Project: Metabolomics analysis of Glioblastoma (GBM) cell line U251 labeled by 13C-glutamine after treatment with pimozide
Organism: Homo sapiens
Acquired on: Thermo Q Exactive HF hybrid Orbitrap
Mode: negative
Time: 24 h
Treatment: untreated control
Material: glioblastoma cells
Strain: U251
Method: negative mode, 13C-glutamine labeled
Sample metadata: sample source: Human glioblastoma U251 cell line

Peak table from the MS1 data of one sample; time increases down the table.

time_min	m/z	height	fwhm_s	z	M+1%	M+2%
1.23	104.035	5.1e5	6	-	-	-
1.23	196.028	5.0e5	2	-	-	-
1.23	170.871	3.4e5	2	-	-	-
1.23	265.994	3.5e5	3	-	-	-
1.23	504.629	3.0e5	3	-	-	-
1.23	126.881	2.7e5	3	-	-	-
1.23	348.772	2.6e5	5	-	-	-
1.23	193.035	2.5e5	5	-	-	-
1.24	127.051	1.6e6	3	-	-	-
1.24	179.056	5.4e5	4	-	-	-
1.24	189.088	3.5e5	2	-	-	-
1.24	276.883	2.7e5	1	-	-	-
1.24	344.778	2.7e5	7	-	-	-
1.24	274.791	2.5e5	2	-	-	-
1.24	163.025	5.3e5	3	-	-	-
1.24	288.816	4.4e5	6	-	-	-
1.24	252.054	4.3e5	2	-	-	-
1.24	214.836	4.1e5	5	-	-	-
1.24	346.775	4.0e5	5	-	-	-
1.24	404.733	2.8e5	7	-	-	-
1.24	196.976	2.6e5	1	-	-	-
1.24	536.068	2.4e5	2	-	-	-
1.24	294.824	3.3e5	3	-	-	-
1.24	351.940	9.2e5	2	-	-	-
1.24	388.712	4.4e5	4	-	-	-
1.24	379.083	2.6e5	4	-	-	-
1.24	228.813	2.5e5	1	-	-	-
1.24	391.958	2.3e5	3	-	-	-
1.25	261.072	1.3e6	3	1	8	-
1.25	324.762	1.1e6	9	-	-	-
1.25	111.020	7.0e5	2	-	-	-
1.25	210.992	4.2e5	2	-	-	-
1.25	446.671	3.6e5	3	-	-	-
1.25	286.819	3.4e5	6	-	-	-
1.25	382.721	3.3e5	4	-	-	-
1.25	353.937	3.1e5	1	-	-	-
1.25	172.831	3.0e5	3	-	-	-
1.25	409.899	2.6e5	1	-	-	-
1.25	205.840	1.1e6	3	-	-	-
1.25	125.873	4.4e5	4	-	-	-
1.25	218.874	3.9e5	3	-	-	-
1.25	127.870	3.1e5	2	-	-	-
1.25	192.034	2.9e5	1	-	-	-
1.25	400.692	2.7e5	5	-	-	-
1.25	317.110	2.7e5	1	-	-	-
1.25	207.836	9.5e5	3	-	-	-
1.25	283.078	4.7e5	1	-	-	-
1.25	209.834	3.1e5	1	-	-	-
1.26	196.811	1.3e6	8	-	-	-
1.26	160.915	2.6e5	5	-	-	-
1.26	303.938	8.8e5	2	-	-	-
1.26	343.908	3.7e5	2	-	-	-
1.26	345.953	2.9e5	2	-	-	-
1.26	459.825	2.8e5	1	-	-	-
1.26	363.894	2.4e5	2	-	-	-
1.26	517.784	2.3e5	1	-	-	-
1.27	80.975	6.4e5	4	-	-	-
1.27	401.915	3.6e5	2	-	-	-
1.27	307.932	2.7e5	2	-	-	-
1.27	399.056	2.7e5	2	-	-	-
1.27	455.831	2.1e5	1	-	-	-
1.27	343.956	4.3e5	2	-	-	-
1.27	307.979	3.9e5	2	-	-	-
1.27	530.939	3.4e5	1	-	-	-
1.27	457.829	3.1e5	1	-	-	-
1.27	357.885	2.1e5	2	-	-	-
1.27	249.973	2.1e5	1	-	-	-
1.27	245.979	1.2e6	2	-	-	-
1.27	297.108	1.1e6	2	-	-	-
1.27	355.066	1.1e6	2	-	-	-
1.27	281.956	8.7e5	2	-	-	-
1.27	283.954	8.3e5	2	-	-	-
1.27	357.064	7.3e5	2	-	-	-
1.27	413.025	6.8e5	2	-	-	-
1.27	341.911	6.7e5	2	-	-	-
1.27	339.914	4.8e5	2	-	-	-
1.27	250.021	3.3e5	1	-	-	-
1.27	112.052	3.2e5	2	-	-	-
1.27	299.105	3.0e5	1	-	-	-
1.27	285.997	2.9e5	1	-	-	-
1.27	131.060	2.1e5	2	-	-	-
1.27	515.787	2.0e5	2	-	-	-
1.27	377.048	2.0e5	1	-	-	-
1.27	223.997	2.0e5	1	-	-	-
1.27	528.942	1.8e5	1	-	-	-
1.27	305.935	7.8e5	2	-	-	-
1.27	472.980	4.1e5	1	-	-	-
1.27	145.999	2.4e5	1	-	-	-
1.27	285.950	2.4e5	1	-	-	-
1.27	198.049	8.6e5	3	-	-	-
1.27	343.091	2.1e5	3	-	-	-
1.28	114.056	1.3e6	4	-	-	-
1.28	247.976	8.4e5	2	-	-	-
1.28	415.022	6.6e5	2	-	-	-
1.28	403.911	3.3e5	1	-	-	-
1.28	167.042	3.0e5	2	-	-	-
1.28	470.984	3.0e5	1	-	-	-
1.28	475.025	2.9e5	2	-	-	-
1.28	417.019	2.8e5	1	-	-	-
1.28	523.075	2.7e5	1	-	-	-
1.28	532.936	2.1e5	1	-	-	-
1.28	474.977	2.1e5	1	-	-	-
1.28	365.938	1.9e5	1	-	-	-
1.28	75.009	1.0e6	6	-	-	-
1.28	343.994	8.2e5	5	-	-	-
1.28	131.065	6.0e5	3	-	-	-
1.28	121.029	3.7e5	27	-	-	-
1.28	119.073	3.6e5	3	-	-	-
1.29	219.098	1.3e6	2	1	6	-
1.29	233.078	1.1e6	3	1	7	-
1.29	269.054	7.3e5	3	-	-	-
1.29	208.084	5.5e5	2	-	-	-
1.29	722.571	3.7e5	2	2	67	-
1.29	236.012	2.9e5	1	-	-	-
1.29	185.057	2.8e5	2	-	-	-
1.29	753.568	2.0e5	1	-	-	-
1.29	116.072	1.1e6	3	-	-	-
1.29	196.038	8.3e5	3	-	-	-
1.29	220.017	7.6e5	4	-	-	-
1.29	177.060	6.8e5	4	-	-	-
1.29	693.591	6.6e5	2	2	43	-
1.29	70.063	4.3e5	3	-	-	-
1.29	70.636	4.0e5	3	-	-	-
1.29	261.025	3.6e5	3	-	-	-
1.29	198.036	3.1e5	3	-	-	-
1.29	159.078	2.8e5	3	-	-	-
1.29	701.989	2.6e5	3	-	-	-
1.29	271.051	2.5e5	3	-	-	-
1.29	817.086	2.0e5	1	-	-	-
1.30	280.020	4.4e5	4	-	-	-
1.30	260.088	2.4e5	2	-	-	-
1.30	751.550	2.3e5	1	1	35	-
1.30	684.216	2.0e5	2	-	-	-
1.30	196.976	1.9e5	1	-	-	-
1.30	726.033	7.1e5	3	1	20	-
1.30	258.038	5.3e5	3	-	-	-
1.30	719.583	3.2e5	2	-	-	-
1.30	291.083	9.3e5	3	1	9	-
1.30	163.025	4.9e5	3	-	-	-
1.30	69.839	3.9e5	2	-	-	-
1.30	677.393	1.9e5	1	-	-	-
1.30	701.911	1.8e5	1	-	-	-
1.31	165.040	2.3e5	2	-	-	-
1.31	688.536	2.2e5	2	-	-	-
1.31	730.568	1.9e5	2	-	-	-
1.31	138.971	1.9e5	2	-	-	-
1.31	644.030	5.3e5	3	-	-	-
1.31	696.041	2.7e5	2	-	-	-
1.31	133.014	2.5e5	3	-	-	-
1.31	90.019	1.9e5	2	-	-	-
1.31	182.043	1.5e6	4	-	-	-
1.31	222.044	6.0e5	2	-	-	-
1.31	636.044	4.4e5	2	2	43	-
1.31	230.007	3.8e5	2	-	-	-
1.31	98.061	1.7e5	2	-	-	-
1.31	657.035	1.2e6	2	2	42	-
1.31	748.017	5.1e5	3	-	-	-
1.31	745.972	3.7e5	4	1	23	-
1.31	665.021	3.0e5	1	-	-	-
1.31	744.973	2.0e5	1	-	-	-
1.31	717.011	1.8e5	3	-	-	-
1.31	228.010	9.6e5	2	-	-	-
1.31	349.072	6.2e5	2	-	-	-
1.32	689.022	2.5e5	3	-	-	-
1.32	283.008	1.8e5	1	-	-	-
1.32	241.999	5.5e5	5	-	-	-
1.32	686.515	1.8e5	2	-	-	-
1.32	296.015	1.6e5	2	-	-	-
1.32	279.121	4.0e5	3	-	-	-
1.32	167.989	2.1e5	2	-	-	-
1.32	255.976	2.0e5	1	-	-	-
1.32	801.932	1.9e5	1	-	-	-
1.32	219.023	1.9e5	3	-	-	-
1.32	743.973	5.5e5	4	-	-	-
1.32	297.960	4.3e5	4	-	-	-
1.32	284.138	3.3e5	3	-	-	-
1.32	202.072	3.1e5	1	-	-	-
1.32	299.098	2.1e5	2	-	-	-
1.33	299.957	3.1e5	3	-	-	-
1.33	173.039	2.3e5	2	-	-	-
1.33	255.996	4.2e5	4	-	-	-
1.33	181.966	2.5e5	4	-	-	-
1.33	171.043	9.0e5	3	-	-	-
1.33	234.015	8.4e5	5	-	-	-
1.33	191.105	7.4e5	2	-	-	-
1.33	275.978	1.9e5	3	-	-	-
1.33	292.854	1.9e5	2	-	-	-
1.34	289.969	2.3e5	3	-	-	-
1.34	249.992	3.4e5	3	-	-	-
1.34	189.971	3.3e5	3	-	-	-
1.34	251.988	1.9e5	2	-	-	-
1.35	216.881	2.1e5	3	-	-	-
1.35	179.841	1.8e5	2	-	-	-
1.35	344.778	1.7e5	2	-	-	-
1.35	181.072	1.7e5	1	-	-	-
1.35	224.819	1.6e5	2	-	-	-
1.35	200.805	3.7e5	3	-	-	-
1.35	282.049	2.0e5	1	-	-	-
1.35	292.827	1.8e5	2	-	-	-
1.35	290.958	1.8e5	1	-	-	-
